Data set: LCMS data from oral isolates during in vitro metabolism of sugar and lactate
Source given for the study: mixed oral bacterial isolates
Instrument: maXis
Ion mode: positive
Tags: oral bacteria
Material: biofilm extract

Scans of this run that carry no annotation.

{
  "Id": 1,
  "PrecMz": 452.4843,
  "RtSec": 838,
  "ions": [[134.9999, 7], [169.9895, 6], [172.9919, 6], [185.1204, 8], [194.0918, 7], [203.1421, 7], [217.0999, 8], [219.1722, 7], [228.2289, 8], [240.0718, 6], [246.9318, 6], [256.2653, 7], [277.1871, 7], [279.9041, 7], [282.0758, 8], [338.2733, 7], [382.2990, 6], [383.3620, 7], [385.1770, 8], [414.2691, 8], [423.3186, 8], [449.3013, 6], [449.4006, 6], [450.2890, 7], [450.3373, 12], [450.4002, 7], [450.4748, 7], [452.4829, 100]]
}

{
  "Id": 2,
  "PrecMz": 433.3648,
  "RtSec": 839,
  "ions": [[95.0811, 10], [106.0724, 9], [141.0594, 10], [158.9648, 8], [159.9600, 10], [167.9935, 25], [181.9898, 7], [185.1337, 8], [187.0069, 9], [205.1466, 9], [226.9547, 45], [227.1362, 10], [227.9518, 8], [263.2483, 9], [296.0557, 8], [306.1357, 8], [320.8639, 9], [322.8526, 10], [373.2166, 10], [373.3458, 23], [391.3719, 8], [392.2029, 8], [400.3560, 10], [416.2316, 8], [416.3371, 10], [431.3256, 34], [431.3831, 18], [433.3608, 100]]
}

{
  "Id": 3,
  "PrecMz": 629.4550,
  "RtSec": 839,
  "ions": [[109.0985, 12], [123.1191, 11], [136.1096, 11], [150.1269, 100], [151.1327, 14], [172.1159, 27], [222.1816, 11], [281.1571, 11], [299.2145, 11], [303.2246, 11], [343.2234, 15], [360.3572, 12], [371.2200, 14], [465.5115, 14], [513.4160, 14], [585.4747, 14], [586.4858, 16], [587.4847, 14], [612.4459, 11], [613.4644, 14], [626.4441, 15], [626.5142, 14], [626.5689, 27], [626.9336, 11], [627.3532, 16], [627.4372, 92], [627.5674, 11], [629.4507, 99]]
}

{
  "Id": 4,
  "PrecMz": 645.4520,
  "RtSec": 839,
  "ions": [[136.1147, 20], [150.1285, 94], [151.1327, 24], [172.1154, 12], [183.1111, 12], [191.1803, 13], [259.0737, 12], [264.2664, 22], [281.1404, 14], [325.2162, 20], [327.2029, 12], [359.2179, 72], [360.2174, 17], [361.2324, 27], [363.1014, 12], [386.2819, 12], [415.3185, 12], [463.3640, 15], [569.2729, 12], [588.3959, 13], [588.5312, 16], [597.3995, 12], [607.4940, 13], [642.4681, 18], [642.5833, 26], [643.4311, 65], [643.5893, 12], [645.4474, 100]]
}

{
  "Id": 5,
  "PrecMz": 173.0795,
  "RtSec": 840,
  "ions": [[134.0968, 9], [146.0814, 8], [159.0917, 9], [173.0802, 100]]
}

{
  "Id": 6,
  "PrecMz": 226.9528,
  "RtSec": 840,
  "ions": [[97.1004, 60], [114.9797, 71], [128.0501, 51], [135.0896, 61], [142.1276, 53], [154.0578, 65], [166.1608, 62], [168.1446, 49], [184.1047, 56], [208.1709, 42], [210.1165, 28], [212.1349, 65], [225.1330, 100]]
}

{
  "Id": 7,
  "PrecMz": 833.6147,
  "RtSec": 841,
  "ions": [[130.1577, 5], [136.1140, 5], [150.1231, 9], [216.9299, 5], [217.0979, 9], [226.9518, 9], [249.1604, 5], [273.1760, 5], [331.2278, 6], [356.2327, 7], [431.3327, 5], [439.2592, 5], [494.5652, 7], [516.3881, 5], [539.4050, 5], [576.4949, 6], [579.3751, 6], [588.5318, 7], [616.5612, 6], [643.4996, 5], [651.8718, 5], [654.5065, 6], [663.2521, 5], [829.5620, 5], [831.5524, 12], [831.5938, 11], [831.6395, 11], [833.6096, 100]]
}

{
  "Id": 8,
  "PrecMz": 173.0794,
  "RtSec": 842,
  "ions": [[135.1012, 9], [146.1031, 13], [157.0937, 11], [171.1202, 12], [173.0790, 100]]
}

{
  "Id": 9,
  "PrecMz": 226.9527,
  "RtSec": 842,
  "ions": [[97.1024, 81], [114.1489, 70], [131.0857, 86], [139.0576, 62], [142.1229, 71], [158.0980, 70], [158.9653, 80], [167.1783, 46], [171.0942, 78], [184.1064, 100], [209.1225, 59], [210.1252, 54], [212.1350, 61], [225.1438, 87]]
}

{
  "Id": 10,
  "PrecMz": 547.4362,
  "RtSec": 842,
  "ions": [[117.0719, 6], [135.0050, 5], [136.1117, 5], [147.1127, 5], [150.1281, 13], [156.1373, 5], [179.1393, 5], [203.1054, 6], [279.2354, 5], [282.2966, 5], [286.1753, 5], [298.3488, 11], [336.2430, 6], [338.2333, 5], [466.9659, 5], [479.4380, 5], [481.2831, 7], [487.4129, 10], [505.3631, 7], [506.4494, 5], [507.3589, 6], [508.5406, 5], [509.3849, 5], [544.4920, 10], [544.5560, 5], [545.3997, 11], [545.4833, 9], [547.4337, 100]]
}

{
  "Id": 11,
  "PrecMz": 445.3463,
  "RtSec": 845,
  "ions": [[116.0522, 43], [135.0084, 20], [168.0008, 21], [172.1124, 42], [191.0756, 26], [224.1368, 36], [224.1615, 23], [226.9480, 33], [229.2344, 21], [232.2150, 24], [237.1050, 23], [243.9351, 18], [269.1283, 23], [281.2172, 35], [344.3208, 19], [359.3640, 18], [379.9439, 21], [381.2989, 25], [387.3227, 22], [403.0150, 35], [405.0123, 22], [405.3287, 19], [407.3209, 30], [407.3748, 23], [421.0280, 20], [424.8138, 23], [430.3446, 19], [443.3307, 100]]
}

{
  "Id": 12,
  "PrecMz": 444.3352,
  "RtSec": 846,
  "ions": [[116.0539, 28], [118.0470, 10], [131.0854, 14], [136.0046, 13], [150.1281, 10], [159.1127, 17], [172.1163, 14], [191.0893, 11], [201.1272, 11], [204.0874, 13], [239.1656, 12], [248.2340, 11], [278.1881, 11], [281.2101, 19], [309.2563, 13], [361.0334, 11], [397.3390, 10], [399.2295, 12], [403.0393, 19], [405.3006, 11], [407.3353, 12], [417.3363, 10], [419.0352, 14], [426.2958, 11], [441.4257, 13], [442.3431, 23], [442.4378, 18], [444.3310, 100]]
}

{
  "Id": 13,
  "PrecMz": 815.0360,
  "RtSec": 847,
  "ions": [[135.0015, 12], [149.9599, 11], [150.1272, 100], [151.1336, 11], [184.0679, 22], [217.1056, 22], [218.9214, 10], [226.9471, 11], [262.1513, 10], [311.2895, 10], [315.2240, 10], [323.1921, 11], [365.1175, 11], [366.1260, 10], [425.1912, 10], [486.0044, 11], [513.2306, 16], [617.4447, 10], [688.6340, 10], [748.5531, 11], [773.3062, 12], [774.3838, 10], [795.5400, 11], [811.5660, 10], [812.1400, 10], [812.5311, 12], [813.4467, 16], [815.0325, 69]]
}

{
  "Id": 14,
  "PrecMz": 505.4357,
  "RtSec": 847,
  "ions": [[163.1447, 2], [167.0674, 2], [179.9658, 4], [189.0728, 2], [211.9202, 3], [256.2604, 10], [256.9096, 3], [257.2255, 2], [284.2964, 6], [285.2968, 2], [310.3140, 6], [318.0006, 3], [426.3784, 2], [461.3369, 3], [462.3424, 4], [463.3538, 15], [464.2061, 3], [464.3539, 16], [465.3686, 13], [466.1914, 3], [466.3699, 3], [468.1723, 2], [468.2762, 3], [478.5358, 3], [502.4253, 4], [503.3711, 4], [503.4310, 5], [505.4328, 100]]
}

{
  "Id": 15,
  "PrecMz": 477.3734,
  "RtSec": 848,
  "ions": [[105.0704, 31], [116.0512, 29], [137.0907, 28], [158.9673, 28], [173.0886, 28], [173.1331, 29], [187.1430, 31], [235.1357, 32], [270.9771, 58], [282.2795, 26], [295.1422, 33], [308.2879, 30], [310.1742, 26], [310.3099, 44], [325.0627, 35], [343.2178, 52], [350.2849, 30], [364.9125, 35], [402.9166, 26], [433.3409, 100], [435.3574, 31], [439.1373, 26], [445.3275, 31], [452.3518, 26], [474.4565, 27], [475.1090, 30], [475.3611, 85], [475.4132, 55]]
}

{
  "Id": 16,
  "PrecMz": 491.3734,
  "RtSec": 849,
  "ions": [[113.1284, 3], [116.0491, 3], [135.1151, 3], [143.0901, 3], [150.1284, 3], [158.9575, 3], [163.1525, 3], [172.1152, 3], [206.1029, 3], [226.9518, 4], [242.2414, 5], [242.2844, 8], [270.2780, 4], [270.3093, 9], [279.1888, 3], [320.3298, 3], [321.2779, 3], [332.3407, 3], [364.3581, 3], [365.2894, 3], [369.2675, 3], [451.3551, 7], [457.3225, 3], [488.4155, 6], [489.2047, 3], [489.3735, 6], [489.4047, 6], [491.3708, 100]]
}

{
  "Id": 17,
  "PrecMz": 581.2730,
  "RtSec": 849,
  "ions": [[116.0525, 24], [134.0899, 5], [149.1425, 5], [150.1263, 49], [158.9575, 5], [169.9896, 5], [172.1168, 30], [184.8903, 10], [195.1163, 6], [199.1455, 5], [203.0656, 6], [254.2882, 6], [286.0360, 7], [391.1883, 10], [521.0703, 6], [539.3744, 5], [539.4254, 6], [540.2159, 6], [540.4455, 5], [542.4506, 8], [578.4736, 8], [578.5603, 24], [579.0865, 6], [579.4016, 11], [579.4348, 9], [579.5674, 13], [579.6600, 6], [581.2691, 100]]
}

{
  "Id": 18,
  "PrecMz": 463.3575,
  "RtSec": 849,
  "ions": [[153.0615, 8], [167.9923, 10], [177.1656, 10], [204.0850, 9], [224.1470, 8], [226.9490, 8], [257.9413, 9], [265.9550, 12], [284.1823, 8], [292.1142, 12], [305.2974, 9], [308.2289, 9], [318.0187, 9], [331.2278, 11], [349.2878, 9], [376.2953, 9], [393.2209, 13], [397.0899, 12], [403.3566, 10], [420.3447, 13], [421.3474, 26], [448.4371, 10], [460.3364, 12], [461.2122, 8], [461.2549, 9], [461.3422, 58], [461.4189, 20], [463.3548, 100]]
}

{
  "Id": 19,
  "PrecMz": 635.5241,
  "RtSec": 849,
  "ions": [[109.1070, 8], [150.1281, 100], [151.1314, 20], [175.1581, 10], [199.9946, 8], [206.0743, 8], [226.9516, 12], [335.2484, 12], [347.2184, 8], [348.2619, 8], [362.9348, 10], [429.3294, 11], [430.9104, 10], [565.3113, 9], [573.4545, 10], [574.4453, 8], [594.4852, 9], [595.4429, 9], [597.4593, 22], [597.5154, 9], [598.4514, 8], [632.4306, 8], [632.4630, 16], [632.6105, 23], [633.4179, 13], [633.4705, 49], [633.6055, 12], [635.5204, 58]]
}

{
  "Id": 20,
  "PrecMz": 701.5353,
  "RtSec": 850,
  "ions": [[114.0554, 10], [116.0544, 9], [150.1275, 60], [151.1332, 18], [158.9637, 10], [173.0827, 10], [174.0459, 10], [184.0750, 11], [206.0104, 14], [217.1075, 31], [430.9155, 19], [461.3403, 13], [462.3427, 12], [472.1106, 10], [496.3530, 10], [565.2874, 12], [587.4028, 11], [631.4921, 14], [634.5449, 10], [635.5139, 20], [698.4407, 15], [698.6481, 32], [698.9462, 11], [699.4399, 16], [699.4976, 19], [699.5843, 10], [699.6683, 19], [701.5297, 100]]
}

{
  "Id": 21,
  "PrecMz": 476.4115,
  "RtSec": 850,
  "ions": [[101.0442, 10], [135.0062, 10], [148.0218, 8], [174.1194, 7], [178.0463, 8], [184.8877, 10], [186.1319, 9], [190.1243, 9], [191.1778, 8], [199.1765, 8], [216.9154, 11], [231.2038, 9], [270.9802, 10], [278.1955, 9], [289.0374, 9], [310.3113, 14], [363.3333, 9], [391.2660, 8], [433.3468, 22], [434.3527, 15], [443.3230, 8], [458.3489, 8], [473.4806, 8], [474.1062, 10], [474.3207, 7], [474.4084, 21], [474.8128, 12], [476.4114, 100]]
}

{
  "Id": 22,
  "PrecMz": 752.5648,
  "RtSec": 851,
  "ions": [[116.0535, 25], [120.9647, 14], [150.1293, 96], [167.9950, 15], [173.0799, 15], [177.0439, 14], [190.1446, 14], [213.2437, 13], [226.9536, 17], [267.1670, 13], [282.2967, 13], [303.1523, 13], [433.3606, 14], [507.2963, 13], [615.4752, 17], [616.5655, 28], [617.5056, 17], [617.5670, 27], [619.5266, 16], [709.3789, 100], [710.3859, 46], [711.3792, 54], [712.3897, 28], [749.5300, 28], [749.5571, 20], [750.5841, 28], [750.7101, 16], [752.5624, 98]]
}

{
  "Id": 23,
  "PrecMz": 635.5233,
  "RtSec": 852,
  "ions": [[150.1255, 100], [151.1308, 22], [158.9613, 13], [226.9492, 20], [231.0220, 15], [310.3062, 19], [316.2005, 21], [335.2595, 21], [339.2990, 14], [345.2058, 19], [347.2191, 39], [369.1793, 15], [429.3358, 24], [515.4114, 15], [573.4421, 14], [596.4421, 20], [597.4564, 28], [632.4331, 13], [632.4734, 28], [632.5112, 23], [632.5283, 23], [632.5430, 57], [632.6098, 44], [632.7509, 13], [633.0162, 13], [633.4520, 43], [633.4972, 61], [635.5161, 40]]
}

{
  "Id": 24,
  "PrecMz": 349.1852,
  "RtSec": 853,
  "ions": [[167.9972, 4], [177.0938, 3], [262.2513, 4], [306.1598, 4], [307.2542, 4], [310.1845, 6], [322.0733, 4], [332.1442, 3], [342.7789, 5], [347.1758, 5], [347.2036, 4], [347.2481, 2], [347.3285, 4], [349.1827, 100]]
}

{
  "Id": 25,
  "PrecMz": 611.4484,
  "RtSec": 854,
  "ions": [[150.1261, 61], [151.1298, 27], [172.1149, 20], [189.1328, 12], [253.0800, 11], [282.2932, 12], [302.1718, 12], [307.2437, 11], [309.2179, 11], [326.1875, 13], [328.3215, 15], [375.9434, 12], [409.3333, 11], [532.2405, 11], [567.5526, 16], [568.4713, 14], [569.4691, 14], [570.4792, 12], [571.4415, 12], [572.4266, 15], [608.4064, 14], [608.5184, 12], [608.6138, 21], [609.3236, 12], [609.4269, 55], [609.4763, 25], [609.6166, 30], [611.4420, 100]]
}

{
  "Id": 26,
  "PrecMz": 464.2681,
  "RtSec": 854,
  "ions": [[136.0217, 4], [158.9638, 5], [167.9937, 100], [168.0411, 3], [168.9979, 14], [169.9890, 15], [170.9917, 4], [177.0567, 4], [226.9529, 6], [238.0805, 3], [256.9669, 3], [265.2507, 3], [297.2749, 3], [334.1602, 3], [423.3630, 4], [434.3669, 4], [435.3644, 3], [447.2949, 4], [460.4381, 5], [461.3427, 12], [461.4790, 3], [462.3374, 4], [462.4074, 5], [464.2625, 22]]
}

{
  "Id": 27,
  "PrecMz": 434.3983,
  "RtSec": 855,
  "ions": [[123.1146, 26], [127.1125, 20], [150.1233, 18], [152.1491, 24], [167.9924, 60], [168.9989, 47], [179.1763, 26], [204.0960, 18], [205.0996, 24], [212.2331, 19], [231.1095, 19], [256.2655, 18], [291.1960, 19], [293.2202, 18], [317.1421, 22], [346.8885, 18], [367.2465, 22], [368.3822, 38], [369.1750, 19], [389.1227, 21], [390.3695, 80], [391.3748, 100], [392.3781, 37], [393.3780, 20], [402.0300, 18], [419.3269, 23], [432.2914, 23], [432.3524, 27]]
}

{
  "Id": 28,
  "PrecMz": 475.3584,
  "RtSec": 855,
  "ions": [[108.0781, 18], [129.9827, 16], [167.9946, 20], [169.9893, 17], [172.1159, 29], [173.0780, 17], [217.1025, 16], [220.0684, 17], [270.9745, 26], [277.0807, 18], [306.1285, 27], [310.3129, 16], [311.3177, 17], [321.2096, 17], [411.3168, 17], [433.1939, 19], [433.3466, 70], [434.3475, 17], [435.3543, 25], [435.3688, 17], [436.1606, 17], [436.2141, 38], [472.3943, 51], [473.1003, 30], [473.3355, 52], [473.3942, 22], [473.4357, 21], [475.3526, 100]]
}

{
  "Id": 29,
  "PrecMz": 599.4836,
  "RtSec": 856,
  "ions": [[136.1114, 5], [137.1186, 5], [150.1277, 69], [151.1322, 6], [164.0156, 5], [188.1570, 6], [244.1746, 5], [268.3109, 5], [297.1901, 5], [311.2972, 8], [316.2921, 5], [323.2674, 4], [325.2025, 5], [327.1578, 5], [329.2128, 6], [394.9071, 4], [464.8986, 4], [555.4081, 6], [555.4535, 9], [596.4412, 8], [596.4921, 9], [596.5068, 6], [596.5273, 5], [596.6177, 5], [597.4616, 42], [597.6201, 5], [597.6358, 6], [599.4767, 100]]
}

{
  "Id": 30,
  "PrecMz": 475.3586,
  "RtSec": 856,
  "ions": [[116.0532, 18], [135.0009, 17], [167.9921, 21], [172.1124, 13], [179.0325, 10], [183.1147, 11], [189.1520, 11], [200.9536, 17], [206.1168, 9], [214.1510, 11], [270.9770, 26], [273.8371, 9], [310.3122, 21], [311.3213, 11], [316.3098, 10], [319.0340, 9], [411.3370, 10], [432.3363, 10], [433.3459, 21], [434.2550, 11], [434.3429, 13], [436.2058, 15], [472.3893, 23], [472.4836, 17], [473.1006, 13], [473.3506, 15], [473.4052, 29], [475.3528, 100]]
}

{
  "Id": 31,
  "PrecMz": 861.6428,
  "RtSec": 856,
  "ions": [[115.0755, 15], [134.0966, 16], [136.1160, 36], [150.1290, 25], [151.1301, 14], [158.9624, 16], [192.0948, 16], [209.0875, 15], [246.1003, 14], [252.9851, 14], [286.3026, 14], [288.0800, 18], [301.1936, 15], [328.1948, 14], [435.3796, 14], [456.3008, 15], [459.3754, 16], [472.2325, 15], [696.3328, 15], [742.5545, 15], [763.5858, 15], [795.5579, 16], [801.5790, 16], [803.2097, 17], [859.0714, 14], [859.5910, 21], [859.6490, 22], [861.6383, 100]]
}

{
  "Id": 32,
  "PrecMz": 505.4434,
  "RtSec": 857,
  "ions": [[116.0554, 13], [169.0047, 15], [172.1184, 13], [199.1873, 15], [216.9354, 18], [223.1615, 17], [241.1921, 19], [282.2793, 15], [284.2925, 26], [295.2036, 18], [372.9704, 18], [382.3646, 17], [444.1060, 15], [461.3303, 15], [461.3603, 18], [462.3322, 28], [463.3543, 87], [464.3607, 42], [465.3654, 49], [466.3716, 19], [467.3315, 23], [502.3116, 27], [502.4370, 20], [503.2881, 14], [503.3537, 22], [503.3991, 27], [503.4409, 30], [505.4442, 100]]
}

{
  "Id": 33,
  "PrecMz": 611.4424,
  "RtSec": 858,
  "ions": [[135.1080, 8], [150.1273, 100], [151.1302, 17], [217.0792, 10], [217.1056, 8], [259.2820, 8], [260.0709, 8], [267.2024, 8], [270.9741, 12], [284.2725, 14], [300.2791, 8], [310.3160, 10], [312.3227, 26], [313.3402, 8], [403.2722, 8], [406.9581, 8], [523.3845, 8], [567.4460, 13], [569.4761, 13], [571.4874, 10], [572.4147, 8], [591.4294, 8], [608.4182, 14], [608.5175, 10], [608.6052, 16], [609.4304, 34], [609.6080, 14], [611.4384, 58]]
}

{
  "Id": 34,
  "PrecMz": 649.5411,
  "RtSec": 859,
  "ions": [[135.1028, 10], [150.1275, 100], [150.1560, 8], [151.1306, 29], [166.9182, 8], [211.0548, 7], [217.1173, 6], [308.2774, 7], [323.2520, 19], [325.2852, 7], [337.1904, 6], [359.2166, 15], [360.2133, 9], [361.2326, 9], [377.2528, 6], [431.3074, 13], [611.4323, 13], [611.5076, 13], [612.4567, 7], [613.4559, 7], [629.4381, 8], [646.4540, 16], [646.5370, 8], [646.6215, 31], [647.4606, 43], [647.5363, 21], [647.6332, 10], [649.5381, 97]]
}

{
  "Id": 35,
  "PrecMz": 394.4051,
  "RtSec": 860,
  "ions": [[118.0774, 20], [142.1274, 19], [150.1258, 14], [158.9623, 9], [211.0925, 13], [243.9416, 18], [280.1303, 11], [284.2849, 18], [294.1344, 12], [299.3040, 8], [308.2495, 10], [312.3293, 31], [313.3311, 18], [322.8669, 8], [326.7334, 10], [326.8737, 13], [337.3257, 10], [338.3463, 10], [352.1983, 10], [392.2068, 13], [392.3921, 9], [394.4025, 100]]
}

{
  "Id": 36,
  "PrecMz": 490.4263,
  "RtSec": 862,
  "ions": [[95.0851, 14], [142.9384, 12], [145.0992, 12], [156.1447, 13], [160.1137, 13], [167.9924, 37], [184.9742, 13], [195.0940, 15], [207.1241, 14], [217.2006, 14], [226.9534, 24], [255.2084, 14], [273.2614, 14], [279.1853, 13], [354.0535, 16], [446.3514, 20], [447.3522, 19], [447.3643, 14], [451.2831, 21], [452.3895, 13], [461.3958, 12], [464.3673, 15], [466.3680, 14], [488.3300, 13], [488.3690, 22], [488.4272, 36], [488.8260, 13], [490.4250, 100]]
}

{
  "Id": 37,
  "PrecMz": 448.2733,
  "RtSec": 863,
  "ions": [[91.0553, 5], [109.0155, 4], [109.0986, 4], [129.9853, 5], [133.0985, 5], [136.0263, 6], [155.0697, 5], [166.9853, 7], [167.9929, 88], [168.9969, 5], [169.9886, 12], [177.0120, 5], [206.0229, 4], [210.0040, 4], [212.0016, 6], [278.1986, 5], [282.2912, 5], [283.2785, 5], [400.3883, 4], [421.3718, 5], [430.2587, 5], [445.2314, 4], [445.3541, 8], [446.2146, 5], [446.2541, 6], [446.3424, 14], [446.3773, 12], [448.2703, 100]]
}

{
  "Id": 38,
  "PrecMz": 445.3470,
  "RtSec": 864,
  "ions": [[95.0890, 15], [110.1050, 16], [124.0218, 17], [150.1344, 15], [167.9929, 100], [172.1213, 14], [173.1201, 13], [177.0199, 15], [202.1222, 14], [210.0068, 19], [226.9535, 25], [242.9271, 14], [243.9448, 17], [370.8715, 13], [377.3073, 14], [390.3569, 14], [399.3599, 15], [404.0242, 25], [407.3249, 14], [419.3463, 14], [430.3948, 15], [440.3108, 14], [443.1299, 15], [443.2095, 14], [443.3315, 23], [443.3960, 17], [443.4358, 15], [445.3455, 87]]
}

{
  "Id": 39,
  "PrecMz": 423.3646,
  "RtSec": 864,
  "ions": [[130.0691, 8], [135.1150, 8], [138.0993, 9], [150.1271, 10], [151.1115, 9], [168.9960, 25], [169.9911, 17], [172.1239, 9], [175.1502, 11], [187.1404, 10], [216.9255, 11], [217.1087, 11], [218.9216, 15], [226.1656, 8], [237.0808, 8], [270.2170, 8], [318.2990, 10], [358.9535, 9], [382.3145, 8], [403.3445, 9], [405.1972, 11], [405.3525, 13], [420.2762, 14], [420.3959, 10], [421.2297, 20], [421.2761, 14], [421.3463, 45], [423.3627, 100]]
}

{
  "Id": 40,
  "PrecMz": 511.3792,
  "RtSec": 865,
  "ions": [[135.0040, 19], [150.1320, 17], [167.9974, 12], [172.1134, 11], [212.2363, 13], [256.2582, 16], [256.3041, 10], [264.2699, 13], [268.2604, 11], [283.2647, 13], [319.2712, 14], [438.2252, 10], [467.3424, 14], [469.3443, 20], [469.4344, 10], [470.3598, 24], [471.3682, 17], [472.1076, 11], [492.4709, 16], [492.5556, 15], [508.3849, 22], [508.4893, 45], [508.5822, 100], [509.3840, 21], [509.4359, 12], [509.4969, 39], [509.5851, 97], [511.3737, 53]]
}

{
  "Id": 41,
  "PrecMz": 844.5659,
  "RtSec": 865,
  "ions": [[135.1045, 10], [136.1083, 18], [150.1279, 100], [151.1329, 17], [152.1321, 9], [158.9757, 12], [170.9822, 9], [172.1124, 10], [175.9544, 10], [184.9687, 9], [185.1312, 11], [217.1008, 21], [275.1168, 9], [299.3077, 10], [310.0097, 11], [371.1551, 9], [399.8985, 12], [464.3287, 11], [605.3590, 10], [677.4111, 9], [704.8621, 10], [708.8834, 9], [718.7627, 9], [774.5471, 15], [776.5864, 11], [781.5756, 10], [820.5342, 10], [841.7532, 11]]
}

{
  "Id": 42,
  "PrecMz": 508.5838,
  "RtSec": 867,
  "ions": [[129.9873, 6], [135.0062, 7], [199.1787, 19], [213.1155, 7], [215.1016, 8], [254.2752, 10], [255.2949, 6], [256.2625, 7], [256.2976, 7], [268.2681, 7], [272.2588, 8], [283.2707, 8], [297.2520, 7], [329.2491, 8], [461.4083, 7], [465.3639, 15], [467.3155, 9], [467.3886, 7], [467.4341, 7], [469.3463, 16], [470.0020, 8], [492.5685, 7], [504.4859, 8], [505.4364, 14], [506.3638, 13], [506.3760, 9], [506.4678, 60], [508.5820, 100]]
}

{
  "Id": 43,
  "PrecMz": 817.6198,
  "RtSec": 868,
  "ions": [[135.0024, 7], [150.1276, 21], [151.1322, 7], [158.9648, 15], [172.1159, 7], [181.0781, 7], [184.0742, 24], [185.0777, 13], [217.1123, 7], [226.9521, 11], [256.9001, 8], [286.1042, 7], [349.1944, 7], [362.9232, 7], [406.9559, 11], [430.9072, 9], [459.3885, 7], [496.3434, 8], [533.3802, 8], [610.9152, 8], [617.4750, 7], [631.3695, 7], [639.4664, 7], [814.5865, 14], [815.0302, 8], [815.5854, 17], [816.0987, 9], [817.6166, 100]]
}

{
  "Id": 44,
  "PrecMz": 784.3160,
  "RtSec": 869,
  "ions": [[116.0516, 40], [128.1423, 27], [146.9822, 17], [149.1326, 16], [150.1264, 52], [156.1390, 58], [164.1427, 23], [172.1133, 24], [226.9523, 25], [266.0682, 16], [329.1826, 29], [330.1887, 18], [423.1578, 20], [425.1582, 19], [471.1057, 16], [485.3174, 100], [485.6671, 20], [486.3248, 32], [505.3579, 24], [517.2917, 18], [517.3038, 25], [579.2141, 26], [581.2441, 16], [781.5164, 21], [781.5854, 22], [782.5657, 66], [782.6988, 19], [784.3085, 45]]
}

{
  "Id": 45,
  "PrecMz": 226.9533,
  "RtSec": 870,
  "ions": [[156.1320, 52], [158.9637, 100], [160.9708, 72], [167.1779, 52], [184.1681, 66], [184.2040, 69], [185.2121, 34], [187.1129, 52], [192.0644, 66], [197.1030, 59], [209.1047, 51], [225.1308, 85]]
}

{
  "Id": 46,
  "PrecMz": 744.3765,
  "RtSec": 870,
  "ions": [[120.0774, 11], [136.1131, 15], [137.0789, 11], [150.1263, 100], [151.1324, 12], [161.1324, 11], [172.1161, 20], [184.0724, 20], [200.9501, 16], [212.1073, 14], [226.9710, 12], [270.9753, 19], [352.1723, 40], [384.1423, 64], [385.1479, 14], [392.2971, 11], [451.3022, 14], [472.8997, 13], [474.9372, 15], [507.3010, 19], [540.8839, 14], [542.9316, 18], [551.6706, 12], [730.5637, 12], [740.5482, 16], [742.5163, 12], [742.5649, 14], [744.3661, 64]]
}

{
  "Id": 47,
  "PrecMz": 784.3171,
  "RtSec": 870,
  "ions": [[135.1217, 22], [149.1300, 17], [150.1281, 100], [151.1331, 22], [157.1361, 17], [158.9625, 18], [189.1410, 18], [204.0789, 18], [269.8764, 20], [285.1856, 17], [329.1857, 21], [341.3066, 20], [361.2414, 17], [408.0771, 19], [420.9013, 18], [461.3351, 17], [477.1866, 20], [485.3218, 60], [497.3676, 18], [598.2044, 26], [684.8216, 18], [757.5372, 19], [768.5595, 18], [781.5752, 40], [781.6724, 20], [782.5767, 55], [782.7209, 19], [784.3088, 60]]
}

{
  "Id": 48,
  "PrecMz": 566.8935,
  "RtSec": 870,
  "ions": [[128.1467, 19], [136.1111, 16], [140.1424, 14], [150.1278, 48], [151.1386, 16], [152.1245, 19], [158.9628, 23], [161.0188, 14], [197.9729, 14], [201.0905, 16], [217.1024, 14], [226.9490, 73], [227.9525, 15], [228.9632, 15], [282.2844, 20], [362.9297, 100], [430.9130, 41], [438.2869, 14], [522.5649, 14], [524.2632, 24], [525.0062, 14], [528.4416, 14], [529.4459, 14], [549.4105, 19], [563.5035, 22], [564.4648, 17], [564.5518, 17], [565.0967, 16]]
}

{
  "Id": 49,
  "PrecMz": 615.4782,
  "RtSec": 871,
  "ions": [[136.1104, 16], [150.1263, 100], [151.1291, 12], [158.9642, 11], [164.0074, 8], [164.1451, 8], [216.9265, 9], [231.1003, 8], [235.0653, 7], [261.1759, 8], [271.1825, 7], [308.1513, 7], [312.3285, 20], [334.2984, 7], [343.2248, 9], [447.9221, 7], [461.3693, 8], [571.4675, 8], [575.4476, 11], [575.5384, 7], [583.4384, 8], [611.4705, 10], [612.4492, 18], [612.5500, 16], [613.3654, 7], [613.4590, 50], [613.6334, 10], [615.4707, 34]]
}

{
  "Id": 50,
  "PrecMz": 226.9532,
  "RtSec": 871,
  "ions": [[90.9724, 60], [99.9754, 50], [125.1311, 60], [128.1433, 54], [142.1593, 55], [143.9637, 38], [155.0732, 57], [158.9660, 55], [160.0997, 36], [161.9660, 49], [166.0823, 50], [166.1592, 74], [167.0763, 62], [167.1420, 52], [167.1767, 47], [168.0811, 59], [173.1029, 33], [184.2087, 100], [185.1080, 60], [185.2126, 60], [210.1149, 62], [225.1387, 48], [225.2074, 33]]
}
